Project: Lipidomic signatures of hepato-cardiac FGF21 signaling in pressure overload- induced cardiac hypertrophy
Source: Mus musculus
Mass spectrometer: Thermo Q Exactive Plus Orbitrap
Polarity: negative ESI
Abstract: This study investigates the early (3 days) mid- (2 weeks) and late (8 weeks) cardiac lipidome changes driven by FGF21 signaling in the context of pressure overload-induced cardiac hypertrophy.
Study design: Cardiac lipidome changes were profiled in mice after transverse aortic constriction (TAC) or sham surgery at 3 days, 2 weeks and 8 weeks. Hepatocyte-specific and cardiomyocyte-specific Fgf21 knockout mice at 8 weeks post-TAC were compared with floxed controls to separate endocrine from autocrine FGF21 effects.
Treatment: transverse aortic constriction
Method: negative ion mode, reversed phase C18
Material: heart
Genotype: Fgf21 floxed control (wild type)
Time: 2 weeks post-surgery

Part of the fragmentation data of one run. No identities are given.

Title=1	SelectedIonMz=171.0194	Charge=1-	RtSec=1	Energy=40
171.0190 100.0; 104.9945 2.7; 142.9914 2.5; 92.9941 2.4; 130.9936 1.7; 115.9190 1.5; 127.0749 1.3; 120.9892 1.3;
69.8881 1.1; 108.0681 1.0

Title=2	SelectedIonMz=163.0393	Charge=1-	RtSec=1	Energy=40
118.9913 100.0; 92.9942 87.9; 116.9194 77.2; 142.9917 53.3; 91.0175 51.5; 116.9271 45.3; 163.0392 44.1; 134.8932 35.5;
119.0124 32.1; 119.0487 28.9

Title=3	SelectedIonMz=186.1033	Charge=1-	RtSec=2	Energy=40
186.1028 100.0; 170.0714 16.8; 99.9243 7.5; 115.9195 5.8; 142.8971 3.1; 145.0762 3.0; 158.8916 2.9; 116.9943 2.5;
161.1829 2.1

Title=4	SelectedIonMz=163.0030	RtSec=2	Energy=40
118.9913 100.0; 92.9942 76.1; 116.9193 67.7; 163.0011 66.4; 142.9917 52.8; 91.0173 34.6; 116.9271 32.2; 94.9924 30.2;
119.0486 24.0; 119.0119 20.8

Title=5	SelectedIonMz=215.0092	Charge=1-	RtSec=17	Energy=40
215.0096 100.0; 144.0080 12.3; 171.0192 2.4; 172.0030 1.6

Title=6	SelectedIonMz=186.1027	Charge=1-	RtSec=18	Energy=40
186.1029 100.0; 170.0715 20.1; 99.9241 10.1; 115.9192 8.0; 145.0760 5.9; 158.8918 3.8; 125.0959 3.2; 69.9685 3.0;
92.9945 2.9; 142.8968 2.6

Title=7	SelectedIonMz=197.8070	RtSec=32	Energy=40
162.8381 100.0; 197.8073 53.0; 160.8412 36.4

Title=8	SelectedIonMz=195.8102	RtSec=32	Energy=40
160.8411 100.0; 195.8103 40.5; 158.8458 2.2

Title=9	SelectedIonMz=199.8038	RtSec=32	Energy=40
162.8382 100.0; 164.8351 91.7; 199.8044 80.3

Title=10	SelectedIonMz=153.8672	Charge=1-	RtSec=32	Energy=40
153.8676 100.0; 118.8982 1.3

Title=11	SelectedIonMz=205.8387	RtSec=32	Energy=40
119.9747 100.0; 69.5628 75.9; 68.7390 62.7; 197.3912 61.4; 149.5765 57.7; 157.8613 56.4; 90.2403 54.2; 153.8484 48.7;
70.6050 45.9

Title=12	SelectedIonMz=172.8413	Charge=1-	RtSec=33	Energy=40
154.9462 100.0; 152.9961 18.7; 129.0544 16.4; 111.0438 15.8; 132.9894 14.1; 104.9943 14.0; 111.0802 13.9; 59.0121 12.1;
71.0123 10.4; 76.9683 8.0

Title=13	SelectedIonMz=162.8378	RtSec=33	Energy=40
118.9913 100.0; 92.9942 60.3; 142.9916 53.6; 94.9925 28.9; 119.0488 24.9; 135.0433 18.0; 119.0125 16.8; 91.0180 15.0;
65.0025 12.6

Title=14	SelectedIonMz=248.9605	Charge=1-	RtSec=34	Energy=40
112.9842 100.0; 203.0143 2.6

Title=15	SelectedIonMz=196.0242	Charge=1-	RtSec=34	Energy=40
181.0008 100.0; 196.0244 34.3; 135.0075 29.2; 153.0180 14.9; 125.0231 10.8; 107.0124 4.4; 79.0173 3.7; 109.0280 2.4;
153.0058 2.1

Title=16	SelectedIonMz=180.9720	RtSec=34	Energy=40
112.9842 100.0; 135.0075 25.4; 125.0231 11.9; 153.0181 10.5; 68.9940 9.7; 79.0175 8.6; 86.9847 5.7; 107.0124 5.2;
80.9636 3.9; 120.9759 3.0

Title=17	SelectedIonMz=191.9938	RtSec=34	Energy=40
124.0061 100.0; 79.9557 14.6; 90.9320 4.7

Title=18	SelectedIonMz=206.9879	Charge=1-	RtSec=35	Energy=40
139.0000 100.0; 161.0123 74.3; 133.0166 39.0; 159.0075 24.5; 162.9818 22.5; 131.0123 22.4; 118.9917 19.0; 206.9886 16.5;
164.8947 11.6; 75.0016 8.5

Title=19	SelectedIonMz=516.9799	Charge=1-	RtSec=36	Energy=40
115.9195 100.0; 158.9748 41.6; 432.4570 10.4; 116.9263 9.6; 421.1553 9.1; 57.9792 7.6

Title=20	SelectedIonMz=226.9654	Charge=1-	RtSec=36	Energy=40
130.9824 100.0; 158.9775 72.7; 102.9873 32.8; 86.9923 5.3; 139.1117 3.2; 114.9874 3.1; 115.9195 2.6

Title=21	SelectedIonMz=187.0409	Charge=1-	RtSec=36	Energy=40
115.0195 100.0; 187.0408 73.4; 125.0959 9.8; 131.0123 8.3; 71.0123 3.2; 158.8923 3.1; 101.0037 3.1; 99.9244 3.1;
117.0392 2.9; 159.0868 2.7

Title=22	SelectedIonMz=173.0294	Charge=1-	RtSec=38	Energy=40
145.0345 100.0; 117.0394 61.3; 102.9873 37.1; 129.0908 20.4; 99.9243 19.0; 115.9194 13.2; 101.0031 10.6; 116.9272 8.9;
130.9822 8.8; 111.0801 8.5

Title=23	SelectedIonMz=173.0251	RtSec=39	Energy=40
145.0346 100.0; 117.0394 66.4; 102.9873 38.3; 99.9243 19.0; 173.0254 17.1; 115.9193 12.9; 129.0907 12.7; 130.9824 11.3;
116.9272 10.6; 131.0815 8.7

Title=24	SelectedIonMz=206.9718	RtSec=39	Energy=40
162.9819 100.0; 164.8944 83.7; 118.9916 77.0; 162.8922 28.9; 75.0017 25.6; 206.9719 24.2; 92.9943 11.1; 177.8791 5.2;
69.9123 4.8; 186.9990 4.3

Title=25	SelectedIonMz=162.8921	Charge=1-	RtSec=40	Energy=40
162.8924 100.0; 134.9840 3.5; 118.9250 3.5; 104.9848 2.9; 145.8895 2.6; 118.9913 2.1; 92.9941 1.8; 116.9192 1.4;
132.9796 1.3; 116.9270 1.1

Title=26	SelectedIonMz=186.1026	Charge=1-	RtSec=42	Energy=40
186.1028 100.0; 99.9243 37.0; 170.0711 18.8; 142.8973 15.1; 158.8921 13.8; 100.9241 11.1; 115.9192 5.2; 101.9225 5.0;
145.0759 4.5; 70.0684 3.1

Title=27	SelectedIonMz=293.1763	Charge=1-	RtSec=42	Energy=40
221.1545 100.0; 236.1056 90.8; 220.1467 66.9; 293.1762 12.8; 71.0123 9.3; 205.1228 8.9; 192.1146 8.7; 207.1386 7.2;
235.1345 7.0; 177.0911 6.7

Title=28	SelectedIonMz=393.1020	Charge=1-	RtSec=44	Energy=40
99.9243 100.0; 393.1026 52.3; 116.9272 28.9; 171.9460 21.9; 115.9194 13.7; 320.0721 4.1; 142.9426 2.5; 131.9145 2.4

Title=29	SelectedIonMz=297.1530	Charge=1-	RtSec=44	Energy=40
297.1528 100.0; 183.0114 43.0; 216.0095 3.5; 197.0275 3.2; 256.9842 2.1; 184.0190 1.8; 68.9940 1.8; 228.9898 1.7;
119.0486 1.6; 188.9953 1.6

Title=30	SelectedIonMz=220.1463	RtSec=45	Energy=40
220.1467 100.0; 205.1228 28.0; 215.8457 11.1; 148.0519 9.7; 98.9478 2.8; 99.9241 2.0; 216.8455 1.6; 159.8931 1.0;
118.8981 0.9; 201.8652 0.9

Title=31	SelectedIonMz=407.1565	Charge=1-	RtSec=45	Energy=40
304.0803 100.0; 361.1518 79.4; 220.1465 34.0; 321.1186 26.7; 307.1400 18.3; 276.0857 16.3; 190.0985 12.4; 278.1016 11.0;
250.0700 9.7; 221.1531 7.2

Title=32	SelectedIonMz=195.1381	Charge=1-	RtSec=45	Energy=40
195.1384 100.0; 130.9913 8.5; 167.1434 7.5; 179.1065 5.3; 92.9275 3.9; 109.0644 3.7; 111.0802 3.3; 61.9866 2.5;
178.8570 2.1; 159.8838 2.1

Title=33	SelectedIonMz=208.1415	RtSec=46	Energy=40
208.1420 100.0; 69.0887 2.1; 185.0774 2.1; 92.9939 1.5; 69.0856 1.3; 192.1113 1.2; 164.8942 1.1; 86.8711 1.1;
83.8952 1.0

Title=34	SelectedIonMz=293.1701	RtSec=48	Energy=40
221.1545 100.0; 236.1055 88.4; 220.1466 58.4; 205.1229 8.6; 192.1149 7.7; 71.0123 7.0; 177.0912 6.0; 207.1384 5.8;
235.1331 3.7; 151.0753 3.1

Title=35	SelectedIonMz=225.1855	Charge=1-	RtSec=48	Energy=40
225.1860 100.0; 204.9896 8.6; 100.9447 6.0; 99.9245 5.4; 68.9941 5.3; 92.9941 4.4; 213.9321 4.3; 97.9998 3.7;
53.9095 3.1

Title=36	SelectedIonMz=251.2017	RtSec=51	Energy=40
251.2020 100.0; 230.9882 6.8; 182.9867 5.8; 116.9942 5.3; 210.9821 4.7; 202.9927 2.7; 100.9236 2.1; 109.1226 1.9;
91.1260 1.8

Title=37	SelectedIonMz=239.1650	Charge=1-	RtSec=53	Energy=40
59.0123 100.0; 195.1389 26.1; 239.1661 25.1; 170.9874 12.9; 99.9248 10.6; 198.9813 9.4; 178.9927 9.1; 190.9931 9.0;
218.9883 7.5; 118.8983 7.4

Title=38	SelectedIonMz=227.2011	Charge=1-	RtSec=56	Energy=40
227.2017 100.0; 142.9913 22.8; 162.9980 19.8; 92.9941 15.4; 61.9868 12.7; 107.9248 10.9; 130.9820 9.4; 186.9990 8.1;
178.9920 8.0; 140.9945 7.6

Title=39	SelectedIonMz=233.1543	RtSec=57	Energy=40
233.1548 100.0; 212.9974 8.0; 116.9943 7.5; 192.9909 6.7; 144.9899 4.9; 166.9915 4.2; 164.9951 4.0; 128.9946 3.2;
204.9900 3.1; 172.9842 2.6

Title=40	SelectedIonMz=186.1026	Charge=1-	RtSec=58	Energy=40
186.1028 100.0; 170.0714 19.4; 99.9244 16.5; 115.9193 5.5; 127.8878 4.7; 158.8919 4.3; 100.9246 3.4; 142.8971 3.3;
145.0762 3.3; 116.9942 3.3

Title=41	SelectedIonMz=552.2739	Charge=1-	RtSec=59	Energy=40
327.2334 100.0; 283.2429 39.1; 78.9574 36.2; 59.0122 8.3; 140.0103 7.9; 229.1952 6.0; 242.0806 5.2; 224.0685 5.0;
499.2328 4.5; 168.0415 4.3

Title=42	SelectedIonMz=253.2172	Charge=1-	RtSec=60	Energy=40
253.2175 100.0; 232.9837 7.6; 116.9941 6.3; 204.9890 4.8; 164.9957 3.6; 233.0042 3.5; 212.9981 3.5; 166.9919 3.4;
169.0069 3.3; 92.9941 2.6

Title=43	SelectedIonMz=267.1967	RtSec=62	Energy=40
59.0123 100.0; 267.1964 36.8; 226.9939 17.8; 178.9915 17.7; 247.0014 15.8; 206.9874 12.2; 140.9946 7.9; 216.9895 6.2;
128.9951 5.7; 182.9871 5.2

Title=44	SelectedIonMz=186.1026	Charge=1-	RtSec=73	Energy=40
186.1029 100.0; 170.0717 17.0; 145.0760 6.1; 99.9245 5.3; 142.8969 5.2; 127.8880 3.9; 115.9193 3.9; 158.8918 3.7;
116.9942 2.9; 92.9943 2.5

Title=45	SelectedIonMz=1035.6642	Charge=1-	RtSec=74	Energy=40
480.3095 100.0; 255.2331 90.0; 78.9574 13.0; 540.3304 8.4; 224.0693 6.7; 168.0420 2.7

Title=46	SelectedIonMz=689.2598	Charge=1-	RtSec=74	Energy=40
149.9359 100.0; 91.9300 83.9; 193.9262 53.0; 90.9319 52.3; 78.9574 39.9; 90.9220 36.4; 583.2322 28.2; 93.9456 25.8;
107.9247 23.9; 109.9408 22.5

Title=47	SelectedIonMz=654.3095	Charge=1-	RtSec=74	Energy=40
115.9194 100.0; 158.9756 43.0; 130.9823 16.6; 102.9873 8.0; 116.9271 2.6; 99.9245 2.5; 487.2240 2.1

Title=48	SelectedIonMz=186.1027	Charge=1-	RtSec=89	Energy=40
186.1028 100.0; 170.0716 18.4; 99.9243 17.4; 115.9191 10.4; 158.8923 4.7; 145.0761 4.0; 142.8968 3.4; 116.9939 2.8;
92.9942 2.4; 179.8078 2.1

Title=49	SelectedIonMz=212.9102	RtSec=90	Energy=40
118.9229 100.0; 212.9106 21.9; 192.9911 7.7; 68.9940 6.0; 112.9842 5.7; 164.9962 3.3; 116.9943 2.9; 169.0869 2.2;
193.0067 2.1

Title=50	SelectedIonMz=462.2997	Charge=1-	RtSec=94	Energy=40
78.9575 100.0; 462.2995 90.4; 140.0107 24.0; 196.0377 20.8; 265.2541 12.3; 401.2508 3.5; 389.2167 2.6; 152.9947 2.6;
220.8611 2.4; 154.1747 2.3

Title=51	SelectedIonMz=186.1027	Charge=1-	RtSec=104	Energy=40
186.1029 100.0; 170.0713 19.1; 99.9244 13.2; 115.9192 8.4; 145.0759 6.7; 142.8968 5.1; 127.8882 4.1; 116.9944 3.5;
158.8921 3.2; 166.9925 3.2

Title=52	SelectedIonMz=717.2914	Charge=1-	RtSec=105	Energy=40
149.9360 100.0; 91.9298 94.1; 90.9320 77.8; 90.9224 58.8; 193.9263 54.9; 78.9574 36.4; 611.2655 35.4; 109.9404 25.2;
107.9247 24.1; 224.0694 19.0

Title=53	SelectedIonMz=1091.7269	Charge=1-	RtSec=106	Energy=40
508.3407 100.0; 283.2641 81.8; 78.9574 13.0; 568.3630 9.9; 224.0692 5.6; 168.0421 3.1; 152.9952 2.6

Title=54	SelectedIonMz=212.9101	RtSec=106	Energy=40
118.9229 100.0; 212.9101 22.5; 192.9901 13.0; 164.9960 7.2; 116.9943 5.9; 112.9844 5.3; 144.9894 5.1; 68.9941 4.4;
193.0072 3.7; 173.0015 3.5

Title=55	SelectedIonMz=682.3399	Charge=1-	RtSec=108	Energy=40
115.9194 100.0; 158.9747 38.1; 130.9826 6.7; 99.9237 3.1; 356.3758 2.6; 116.9270 2.5; 520.9196 2.4; 630.1141 2.4;
644.7922 2.3; 595.7025 2.2

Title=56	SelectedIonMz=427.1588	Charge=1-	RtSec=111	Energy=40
115.9194 100.0; 99.9243 85.9; 116.9272 39.9; 427.1581 20.5; 131.9141 3.4; 409.1494 3.3; 423.1293 2.6; 386.9903 2.1

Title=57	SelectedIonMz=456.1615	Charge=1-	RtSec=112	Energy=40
99.9243 100.0; 115.9193 27.4; 116.9273 10.9; 69.0199 7.4; 69.0165 4.7; 239.0075 4.1; 234.7407 3.8

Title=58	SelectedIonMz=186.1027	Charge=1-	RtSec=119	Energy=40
186.1028 100.0; 170.0714 20.1; 115.9195 11.2; 145.0755 6.1; 116.9947 4.4; 99.9241 4.3; 92.9943 3.2; 142.8971 3.0;
70.0712 2.2; 125.0955 2.0

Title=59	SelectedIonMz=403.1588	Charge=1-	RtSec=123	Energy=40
99.9244 100.0; 116.9272 68.6; 115.9194 53.1; 403.1595 34.7; 131.9142 4.9; 385.1510 3.5; 127.9565 3.3; 298.9921 3.1;
274.9948 2.8; 238.9956 2.6

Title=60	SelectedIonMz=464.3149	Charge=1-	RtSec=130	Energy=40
78.9575 100.0; 464.3145 95.8; 140.0106 22.8; 196.0375 22.3; 267.2697 21.9; 121.9999 5.1; 96.9584 4.9; 152.9946 4.4;
114.8649 2.0

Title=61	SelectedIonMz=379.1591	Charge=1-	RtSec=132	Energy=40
116.9272 100.0; 99.9243 71.8; 379.1592 70.7; 115.9194 41.8; 209.7631 2.4; 318.9796 2.4; 335.1707 2.4; 50.9113 2.2

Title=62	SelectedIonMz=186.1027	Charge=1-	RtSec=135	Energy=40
186.1028 100.0; 170.0714 18.2; 115.9191 8.8; 99.9241 8.1; 145.0761 4.6; 116.9942 4.4; 158.8918 4.4; 142.8971 3.4;
70.0708 2.4; 100.9446 2.0

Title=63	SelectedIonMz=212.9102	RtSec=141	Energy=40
118.9229 100.0; 212.9103 26.1; 192.9898 7.8; 68.9940 5.4; 112.9840 4.4; 164.9956 3.4; 144.9897 2.3; 116.9945 2.2

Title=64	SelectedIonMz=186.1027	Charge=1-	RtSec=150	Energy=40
186.1029 100.0; 170.0715 17.5; 99.9244 8.8; 115.9191 8.4; 145.0760 5.1; 100.9243 2.7; 165.9981 2.2; 139.1563 1.9;
111.0526 1.8; 93.8793 1.8

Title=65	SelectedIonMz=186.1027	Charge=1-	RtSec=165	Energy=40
186.1028 100.0; 170.0711 15.8; 115.9192 10.9; 99.9243 7.8; 142.8968 5.4; 145.0759 5.3; 158.8915 3.0; 116.9941 2.9

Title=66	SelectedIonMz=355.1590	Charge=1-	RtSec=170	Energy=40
116.9272 100.0; 355.1594 84.7; 99.9243 57.1; 115.9194 33.0; 68.9003 3.8; 231.0045 3.6; 210.9989 3.4; 190.9918 3.3;
118.9227 3.1; 266.9882 2.1

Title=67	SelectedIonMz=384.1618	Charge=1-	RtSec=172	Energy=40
99.9243 100.0; 116.9270 76.6; 115.9193 61.8; 255.2327 31.2; 358.1813 14.5; 355.1590 9.8; 95.9761 4.8

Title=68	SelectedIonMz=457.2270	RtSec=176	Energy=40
115.9193 100.0; 116.9271 6.4; 457.2261 6.0; 172.9539 5.9; 99.9243 5.1

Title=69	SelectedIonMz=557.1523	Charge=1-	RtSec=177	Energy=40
200.8583 100.0; 99.9243 61.3; 199.8504 5.0; 116.9270 3.5

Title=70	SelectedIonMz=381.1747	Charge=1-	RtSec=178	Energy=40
116.9271 100.0; 381.1750 82.1; 99.9243 58.3; 115.9193 34.0

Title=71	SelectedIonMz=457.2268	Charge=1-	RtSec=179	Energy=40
115.9193 100.0; 116.9195 47.0; 116.9270 6.2; 99.9243 5.8; 172.9538 4.8; 117.9275 3.0; 173.9546 3.0; 100.9244 2.9

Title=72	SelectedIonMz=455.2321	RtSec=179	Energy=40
113.9249 100.0; 170.9593 7.8; 114.9328 7.2; 455.2318 6.5; 97.9301 5.3; 115.9192 3.2

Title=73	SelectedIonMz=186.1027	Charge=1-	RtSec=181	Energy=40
186.1029 100.0; 115.9196 18.7; 170.0714 15.1; 145.0756 4.9; 99.9244 4.3; 127.8883 4.0; 111.8934 3.4; 116.9943 3.4;
166.9928 3.4; 61.9867 2.4

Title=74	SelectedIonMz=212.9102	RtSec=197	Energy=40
118.9228 100.0; 212.9104 27.5; 192.9901 8.1; 68.9942 5.0; 112.9841 3.8; 144.9895 3.7; 173.0013 3.2; 172.9853 3.0;
99.9246 2.7; 116.9940 2.1

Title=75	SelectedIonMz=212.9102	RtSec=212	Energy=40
118.9228 100.0; 212.9104 24.6; 192.9898 8.9; 68.9942 5.1; 112.9841 4.8; 164.9961 4.2; 144.9893 4.1; 173.0016 3.0;
116.9949 2.8; 193.0075 2.4

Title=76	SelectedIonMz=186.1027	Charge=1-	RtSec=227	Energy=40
186.1029 100.0; 170.0714 20.2; 115.9193 15.8; 99.9242 7.3; 145.0759 5.2; 116.9945 4.0; 142.8969 3.0; 158.8920 2.5;
101.9226 2.4; 166.9919 2.3

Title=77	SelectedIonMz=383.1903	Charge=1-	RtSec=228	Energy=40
116.9272 100.0; 383.1908 90.0; 99.9243 55.4; 115.9193 37.2; 322.9938 2.8; 190.9921 2.4

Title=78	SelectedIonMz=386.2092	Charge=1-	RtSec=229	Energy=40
386.2097 100.0; 116.9272 89.7; 99.9243 51.8; 115.9193 30.4; 118.1072 3.6; 199.8508 3.4; 189.9115 2.8; 166.0732 2.5;
299.9800 2.4; 206.9174 2.3

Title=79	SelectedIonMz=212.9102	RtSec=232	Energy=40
118.9228 100.0; 212.9105 23.9; 192.9900 12.5; 164.9963 4.8; 116.9943 4.6; 144.9893 4.4; 68.9941 3.7; 112.9840 3.6;
173.0016 3.6; 152.9955 2.4

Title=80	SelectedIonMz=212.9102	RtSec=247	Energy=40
118.9228 100.0; 212.9103 22.9; 192.9903 7.3; 68.9941 6.0; 112.9841 4.9; 116.9943 2.9; 144.9888 2.3; 173.0016 2.1;
99.9242 2.1

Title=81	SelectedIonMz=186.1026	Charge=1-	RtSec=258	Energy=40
186.1028 100.0; 170.0717 15.7; 115.9196 13.3; 99.9243 13.2; 145.0757 6.5; 116.9945 3.0; 158.8922 2.7; 142.8971 2.6;
166.9922 2.6; 151.8510 2.1

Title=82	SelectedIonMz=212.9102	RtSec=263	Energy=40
118.9229 100.0; 212.9102 22.6; 192.9900 7.6; 144.9895 4.1; 68.9941 3.6; 112.9843 3.6; 99.9241 3.4; 116.9947 2.8;
193.0074 2.6; 172.9857 2.6

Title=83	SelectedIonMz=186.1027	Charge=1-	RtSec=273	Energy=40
186.1028 100.0; 115.9193 22.1; 170.0713 16.4; 99.9243 12.6; 145.0757 4.6; 92.9942 3.5; 158.8926 3.3; 142.8969 3.2;
61.9867 3.0; 116.9941 2.8

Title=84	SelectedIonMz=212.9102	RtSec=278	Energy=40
118.9228 100.0; 212.9105 24.6; 192.9899 8.3; 68.9940 6.1; 112.9840 3.6; 152.9944 2.9; 164.9955 2.7; 144.9898 2.5;
172.9858 2.1

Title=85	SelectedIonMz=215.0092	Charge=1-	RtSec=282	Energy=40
215.0098 100.0; 144.0081 10.3; 166.9917 7.5; 194.9866 7.0; 195.0067 4.0; 116.9943 3.9; 115.9192 3.4; 128.9945 3.1;
171.0191 2.7; 120.9211 2.2

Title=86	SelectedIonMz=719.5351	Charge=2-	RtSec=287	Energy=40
659.5154 100.0; 168.0422 38.0; 660.4583 2.4

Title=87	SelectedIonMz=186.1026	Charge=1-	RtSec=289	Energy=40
186.1028 100.0; 170.0713 17.0; 115.9193 16.5; 99.9244 11.0; 145.0758 4.6; 116.9943 4.0; 127.8882 3.0; 142.8969 2.7;
158.8927 2.7; 111.8931 2.3

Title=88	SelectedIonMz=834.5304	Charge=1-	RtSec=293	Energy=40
327.2332 100.0; 774.5133 71.3; 239.2030 45.0; 78.9576 27.7; 60.0390 13.8; 105.8774 13.8

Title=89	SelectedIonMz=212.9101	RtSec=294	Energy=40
118.9229 100.0; 212.9102 27.2; 192.9902 11.8; 68.9941 4.8; 164.9955 4.7; 112.9842 4.6; 116.9945 3.9; 144.9896 3.8;
193.0081 3.3; 173.0006 3.1

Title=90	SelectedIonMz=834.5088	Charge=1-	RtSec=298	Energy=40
327.2330 100.0; 283.2422 27.1; 78.9575 26.0; 834.5118 12.6; 140.0100 8.0; 524.2769 7.9; 774.5153 7.6; 124.8859 6.2;
678.9810 6.2; 59.0122 5.9

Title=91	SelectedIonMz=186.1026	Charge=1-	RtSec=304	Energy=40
186.1028 100.0; 170.0715 19.3; 115.9193 9.2; 99.9243 7.8; 145.0758 4.6; 127.8881 3.5; 158.8924 3.3; 116.9943 2.5;
142.8973 2.5; 92.9942 2.3

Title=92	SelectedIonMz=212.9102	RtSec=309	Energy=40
118.9229 100.0; 212.9104 25.2; 192.9899 11.9; 68.9941 5.2; 144.9897 4.5; 112.9842 4.5; 164.9956 4.2; 173.0013 3.4;
116.9944 3.2; 172.9850 2.9

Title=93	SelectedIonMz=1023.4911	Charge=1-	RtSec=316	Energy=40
149.9358 100.0; 90.9320 97.2; 91.9297 91.6; 90.9221 69.4; 193.9259 55.9; 109.9407 35.1; 107.9251 34.0; 89.9240 24.6;
192.9285 20.8; 108.9328 13.3

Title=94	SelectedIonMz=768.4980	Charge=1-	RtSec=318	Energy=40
327.2335 100.0; 768.4988 33.4; 283.2427 31.6; 78.9574 27.1; 458.2697 19.4; 465.5609 12.9; 217.7838 11.5; 331.6768 10.4;
370.3765 10.3; 91.0334 9.6

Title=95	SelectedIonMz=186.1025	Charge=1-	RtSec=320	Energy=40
186.1029 100.0; 170.0718 18.3; 158.8923 12.0; 145.0760 7.2; 116.9942 6.9; 142.8966 6.5; 92.9942 4.1; 97.9297 4.0;
170.0842 3.3

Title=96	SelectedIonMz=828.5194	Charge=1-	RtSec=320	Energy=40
327.2345 100.0; 828.5233 53.6; 78.9575 26.3; 283.2448 19.5; 773.2607 17.1; 663.2098 17.0; 458.6803 16.9; 72.0565 14.2;
184.8662 14.1

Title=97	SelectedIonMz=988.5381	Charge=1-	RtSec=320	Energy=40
115.9193 100.0; 158.9746 25.1; 99.9244 3.2; 116.9275 2.2

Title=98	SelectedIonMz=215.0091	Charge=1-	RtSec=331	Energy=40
215.0100 100.0; 144.0081 13.6; 194.9868 8.0; 166.9915 5.6; 116.9943 5.3; 128.9943 5.2; 195.0052 3.1; 175.0001 2.5;
147.0043 2.4; 167.0103 1.6

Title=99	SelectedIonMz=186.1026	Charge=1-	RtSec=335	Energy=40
186.1028 100.0; 170.0712 16.4; 99.9243 6.3; 116.9944 6.0; 145.0759 5.7; 115.9194 5.4; 166.9918 3.4; 158.8917 2.9;
70.0667 2.4; 97.9298 2.3

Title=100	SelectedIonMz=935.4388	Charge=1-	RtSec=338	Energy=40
78.9575 100.0; 579.2037 35.7; 196.0379 17.1; 843.4279 15.2; 535.2144 12.2; 279.2331 10.8; 627.2030 10.3; 270.9669 8.6;
551.2084 6.1; 288.9767 5.9
